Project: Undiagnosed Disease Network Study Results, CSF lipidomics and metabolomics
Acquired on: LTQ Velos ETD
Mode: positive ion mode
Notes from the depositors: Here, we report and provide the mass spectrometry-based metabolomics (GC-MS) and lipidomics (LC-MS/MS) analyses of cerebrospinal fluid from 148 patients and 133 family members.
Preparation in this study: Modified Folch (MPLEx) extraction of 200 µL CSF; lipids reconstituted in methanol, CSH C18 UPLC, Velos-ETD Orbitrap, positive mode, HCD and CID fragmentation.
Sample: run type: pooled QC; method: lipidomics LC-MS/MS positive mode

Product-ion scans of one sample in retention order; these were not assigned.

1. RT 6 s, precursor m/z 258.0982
strong (>30%): 241.1473
medium (5-30%): 198.1617 223.2184 240.1801
weak (<5%): 140.1597 199.1981 213.1850 216.0411

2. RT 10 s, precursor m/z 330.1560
strong (>30%): 312.2222 313.0962
medium (5-30%): 169.1506 183.1439 186.0493 187.1273 207.1022 253.1087 256.1773 270.1327 272.2414 284.1793 285.9843 295.1826

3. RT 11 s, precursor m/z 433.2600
strong (>30%): 321.0256 322.9311 345.2943 415.1597 416.2588
medium (5-30%): 127.0802 210.9670 275.2409 289.0238 313.0984 349.1313 372.9510 375.0923 397.2085

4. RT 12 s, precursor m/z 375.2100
strong (>30%): 357.1352 358.1593
medium (5-30%): 175.2064 204.9313 287.2035 290.8693 315.1891 317.1358 319.2409 331.0212 333.0650 339.3217 340.2563 347.3108

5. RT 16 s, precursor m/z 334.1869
strong (>30%): 97.0724 101.1194 112.9951 115.0588 167.1016 169.1362 171.0949 316.1678 317.1095
medium (5-30%): 99.1116 109.1289 123.1249 149.0598 257.2509

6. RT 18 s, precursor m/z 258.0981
strong (>30%): 241.1086
medium (5-30%): 213.1636 215.0656 223.0112 240.1629
weak (<5%): 137.1743 198.0791 222.1241 239.1870 241.7367

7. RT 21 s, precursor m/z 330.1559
strong (>30%): 312.1500 313.1628
medium (5-30%): 113.1386 169.1547 186.1472 207.1757 240.1034 244.9344 253.0456 255.1287 256.1233 267.1776 270.1750 295.0579

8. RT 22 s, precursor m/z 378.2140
strong (>30%): 360.2177 361.2211
medium (5-30%): 97.0576 99.0807 111.1016 113.1084 115.0821 123.1216 141.1307 171.0427 248.1401 315.3033 318.2133 343.2068

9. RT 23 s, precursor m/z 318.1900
strong (>30%): 157.0448 301.1557
medium (5-30%): 99.0998 109.0940 115.1301 169.1752 243.1355 283.0881 300.1526
weak (<5%): 113.0765 127.0983 165.1462 203.0885 241.1704

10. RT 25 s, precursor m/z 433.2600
strong (>30%): 415.2243 416.2188
medium (5-30%): 275.1047 289.1650 303.0384 313.0818 320.9717 322.8987 345.1684 359.1302 372.9452 375.1008 382.1585 389.1588

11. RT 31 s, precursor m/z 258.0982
strong (>30%): 241.1431
medium (5-30%): 223.1112 240.1863
weak (<5%): 85.0424 152.2000 170.0872 195.1709 199.2086 213.1840 230.1072 239.2430

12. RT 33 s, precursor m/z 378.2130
strong (>30%): 99.0730 157.0848 318.2264 360.0837 361.1674
medium (5-30%): 97.1200 115.0671 123.1306 155.1108 248.2657 293.0452 333.1012 342.2059 343.3374

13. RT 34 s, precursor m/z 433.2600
strong (>30%): 320.7785 375.0724 415.1649 416.1602
medium (5-30%): 127.1133 275.1119 289.1431 303.2881 313.1296 322.9313 370.0680 373.1125 389.1595 397.0968

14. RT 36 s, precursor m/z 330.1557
strong (>30%): 312.3632 313.1609
medium (5-30%): 186.0664 195.2493 207.2010 253.1995 256.2005 267.1362 270.1032 271.2007 272.2161 284.0983 285.2164 295.1575

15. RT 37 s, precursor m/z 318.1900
strong (>30%): 301.1133
medium (5-30%): 97.0764 99.0050 101.0507 113.0762 115.1387 157.0290 169.0242 243.2064 283.1419 300.0403
weak (<5%): 95.1179 155.1165 165.1080

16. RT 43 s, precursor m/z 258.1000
strong (>30%): 241.0996
medium (5-30%): 199.1324 212.1222 223.1734 240.1795
weak (<5%): 88.0005 111.1291 170.0243 195.0898 198.2023 213.1598 217.0199 230.1161 241.7632

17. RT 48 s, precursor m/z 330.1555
strong (>30%): 313.1135
medium (5-30%): 169.1596 180.9529 186.1645 207.2312 245.0575 253.1975 255.2028 270.0947 271.1065 272.2361 285.1740 295.0865 312.2422

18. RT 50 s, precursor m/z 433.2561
strong (>30%): 373.0473 415.1396 416.2054
medium (5-30%): 275.2089 289.2272 321.0340 322.9665 329.3566 345.2104 349.0124 359.1913 375.1599 387.0501 424.8841

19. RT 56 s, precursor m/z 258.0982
strong (>30%): 240.1932 241.0795
medium (5-30%): 213.2042 216.9774 223.1599
weak (<5%): 190.1386 195.0991 197.2225 198.2477 212.1444 222.0325 230.1867

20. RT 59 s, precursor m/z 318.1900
strong (>30%): 301.1186
medium (5-30%): 97.0265 99.0543 109.1484 113.0828 115.1053 125.1118 127.1304 157.1325 169.0291 243.1328 283.2062 300.3588
weak (<5%): 155.1535

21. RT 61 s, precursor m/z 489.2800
strong (>30%): 428.8073 471.0620 472.1589
medium (5-30%): 283.2274 357.1807 359.1003 369.1138 401.1131 427.0298 430.0667 431.2316 432.1056 444.9934 454.2405

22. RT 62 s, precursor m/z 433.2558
strong (>30%): 373.2211 415.1454 416.2460
medium (5-30%): 141.1376 275.1464 289.0078 320.9907 321.9695 322.9221 328.9270 345.2114 371.0581 375.1646 397.0638

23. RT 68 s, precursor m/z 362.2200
strong (>30%): 345.1307
medium (5-30%): 99.0564 111.0478 113.1087 115.1329 141.0842 157.0803 232.1973 275.2049 285.1801 302.2912 303.2111 327.1829 344.1096

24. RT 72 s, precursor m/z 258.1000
strong (>30%): 241.1679
medium (5-30%): 213.1435 223.1687 240.0864
weak (<5%): 129.1183 183.0194 198.0803 216.1878 216.9110 231.1046 235.0030

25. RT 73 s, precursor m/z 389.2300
strong (>30%): 329.0337 371.1298 372.1277
medium (5-30%): 145.0802 205.1099 301.1932 307.0565 326.3413 331.1635 343.2469 345.1255 353.2147 354.1196 361.2222

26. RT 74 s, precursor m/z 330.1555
strong (>30%): 313.0974
medium (5-30%): 145.0790 169.1408 186.0396 187.1768 207.2299 245.0148 253.0311 270.1718 271.1808 285.0365 295.1785 312.1648 313.7675

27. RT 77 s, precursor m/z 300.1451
strong (>30%): 282.1877 283.1405
medium (5-30%): 211.9990 241.0214 255.2716 264.1677 265.0079
weak (<5%): 168.1344 169.0891 225.1588 235.9805 237.1514 254.1536 259.0787

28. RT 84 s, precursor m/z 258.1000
strong (>30%): 241.0761
medium (5-30%): 212.2320 213.1887 223.1738 240.1294
weak (<5%): 186.1989 213.9384 216.2371 217.0622 222.2738 230.1659

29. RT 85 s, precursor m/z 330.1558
strong (>30%): 295.0772 312.3451 313.0981
medium (5-30%): 169.0572 186.1220 187.1672 207.2019 211.0809 253.2689 256.2728 267.1371 268.2259 270.2035 285.1861

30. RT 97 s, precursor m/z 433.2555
strong (>30%): 275.1519 320.9372 322.9292 373.0889 415.1347 416.2769
medium (5-30%): 289.1894 345.1628 359.2799 370.9841 375.1027 389.0106 397.2699 398.1894
